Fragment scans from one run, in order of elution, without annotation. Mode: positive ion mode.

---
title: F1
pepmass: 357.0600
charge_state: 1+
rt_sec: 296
msms:
- {m_z: 91.057, rel: 20}
- {m_z: 108.044, rel: 14}
- {m_z: 263.045, rel: 4}
- {m_z: 270.974, rel: 6}
- {m_z: 285.008, rel: 27}
- {m_z: 286.008, rel: 19}
- {m_z: 287.005, rel: 100}
- {m_z: 357.065, rel: 22}

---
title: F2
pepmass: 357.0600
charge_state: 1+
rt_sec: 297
msms:
- {m_z: 245.137, rel: 12}
- {m_z: 265.234, rel: 9}
- {m_z: 267.200, rel: 20}
- {m_z: 268.077, rel: 6}
- {m_z: 268.942, rel: 49}
- {m_z: 311.158, rel: 12}
- {m_z: 312.168, rel: 6}
- {m_z: 313.254, rel: 7}
- {m_z: 321.184, rel: 7}
- {m_z: 329.233, rel: 7}
- {m_z: 339.155, rel: 100}
- {m_z: 340.154, rel: 50}
- {m_z: 341.024, rel: 12}
- {m_z: 348.795, rel: 11}

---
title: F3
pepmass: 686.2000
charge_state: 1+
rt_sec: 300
msms:
- {m_z: 282.892, rel: 5}
- {m_z: 341.074, rel: 7}
- {m_z: 343.003, rel: 8}
- {m_z: 355.057, rel: 9}
- {m_z: 356.084, rel: 6}
- {m_z: 356.978, rel: 8}
- {m_z: 429.066, rel: 45}
- {m_z: 430.149, rel: 31}
- {m_z: 431.046, rel: 100}
- {m_z: 642.419, rel: 4}
- {m_z: 668.267, rel: 19}
- {m_z: 669.227, rel: 8}
- {m_z: 674.413, rel: 7}

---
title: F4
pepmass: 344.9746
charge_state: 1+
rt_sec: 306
msms:
- {m_z: 299.078, rel: 6}
- {m_z: 301.181, rel: 4}
- {m_z: 326.282, rel: 15}
- {m_z: 327.143, rel: 100}
- {m_z: 328.133, rel: 73}
- {m_z: 329.046, rel: 16}

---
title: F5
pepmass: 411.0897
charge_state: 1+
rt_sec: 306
msms:
- {m_z: 258.803, rel: 6}
- {m_z: 276.814, rel: 43}
- {m_z: 286.810, rel: 7}
- {m_z: 365.746, rel: 100}
- {m_z: 375.742, rel: 16}

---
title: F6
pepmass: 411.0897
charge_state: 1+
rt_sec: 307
msms:
- {m_z: 102.103, rel: 14}
- {m_z: 103.079, rel: 13}
- {m_z: 295.980, rel: 21}
- {m_z: 296.963, rel: 81}
- {m_z: 367.294, rel: 10}
- {m_z: 369.176, rel: 25}
- {m_z: 370.671, rel: 100}
- {m_z: 375.193, rel: 8}
- {m_z: 381.003, rel: 6}
- {m_z: 388.808, rel: 15}
- {m_z: 393.122, rel: 49}
- {m_z: 394.177, rel: 20}
- {m_z: 398.777, rel: 16}
- {m_z: 402.126, rel: 11}

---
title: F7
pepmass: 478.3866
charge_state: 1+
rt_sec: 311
msms:
- {m_z: 170.957, rel: 6}
- {m_z: 266.889, rel: 32}
- {m_z: 284.899, rel: 44}
- {m_z: 302.910, rel: 8}
- {m_z: 360.875, rel: 29}
- {m_z: 378.885, rel: 100}
- {m_z: 396.896, rel: 21}
- {m_z: 472.872, rel: 9}

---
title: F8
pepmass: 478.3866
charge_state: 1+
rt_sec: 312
msms:
- {m_z: 383.893, rel: 8}
- {m_z: 436.852, rel: 100}
- {m_z: 437.815, rel: 15}
- {m_z: 454.824, rel: 19}
- {m_z: 461.906, rel: 18}

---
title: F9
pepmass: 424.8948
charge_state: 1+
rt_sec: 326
msms:
- {m_z: 158.920, rel: 100}
- {m_z: 311.002, rel: 7}
- {m_z: 331.000, rel: 9}
- {m_z: 383.876, rel: 7}
- {m_z: 406.071, rel: 14}
- {m_z: 407.097, rel: 20}
- {m_z: 408.102, rel: 7}

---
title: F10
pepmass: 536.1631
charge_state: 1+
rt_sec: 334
msms:
- {m_z: 149.044, rel: 41}
- {m_z: 167.055, rel: 16}
- {m_z: 221.083, rel: 10}
- {m_z: 223.062, rel: 10}
- {m_z: 239.094, rel: 6}
- {m_z: 281.050, rel: 62}
- {m_z: 299.060, rel: 100}
- {m_z: 341.017, rel: 7}
- {m_z: 344.974, rel: 25}
- {m_z: 359.026, rel: 16}
- {m_z: 395.854, rel: 6}
- {m_z: 415.034, rel: 35}

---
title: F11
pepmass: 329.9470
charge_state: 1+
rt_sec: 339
msms:
- {m_z: 252.038, rel: 4}
- {m_z: 253.106, rel: 7}
- {m_z: 253.976, rel: 9}
- {m_z: 288.905, rel: 48}
- {m_z: 307.054, rel: 5}
- {m_z: 311.186, rel: 17}
- {m_z: 312.075, rel: 100}
- {m_z: 312.972, rel: 21}
- {m_z: 320.872, rel: 9}

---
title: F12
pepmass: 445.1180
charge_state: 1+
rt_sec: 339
msms:
- {m_z: 133.063, rel: 7}
- {m_z: 149.044, rel: 37}
- {m_z: 158.963, rel: 80}
- {m_z: 167.055, rel: 13}
- {m_z: 225.042, rel: 11}
- {m_z: 233.939, rel: 8}
- {m_z: 304.867, rel: 18}
- {m_z: 324.987, rel: 8}
- {m_z: 327.885, rel: 8}
- {m_z: 341.016, rel: 47}
- {m_z: 345.937, rel: 14}
- {m_z: 359.027, rel: 100}
- {m_z: 380.845, rel: 9}
- {m_z: 398.854, rel: 61}

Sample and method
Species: Homo sapiens
Instrument: LTQ Orbitrap Velos
Preparation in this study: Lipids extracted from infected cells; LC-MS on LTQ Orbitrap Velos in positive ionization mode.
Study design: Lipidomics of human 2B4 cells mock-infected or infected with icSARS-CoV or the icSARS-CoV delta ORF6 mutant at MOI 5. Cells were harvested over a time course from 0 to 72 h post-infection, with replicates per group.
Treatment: mock infection
Strain: 2B4
Time: 48 h post-infection
Material: cells
Method: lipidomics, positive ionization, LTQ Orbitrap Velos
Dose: MOI 5
Study: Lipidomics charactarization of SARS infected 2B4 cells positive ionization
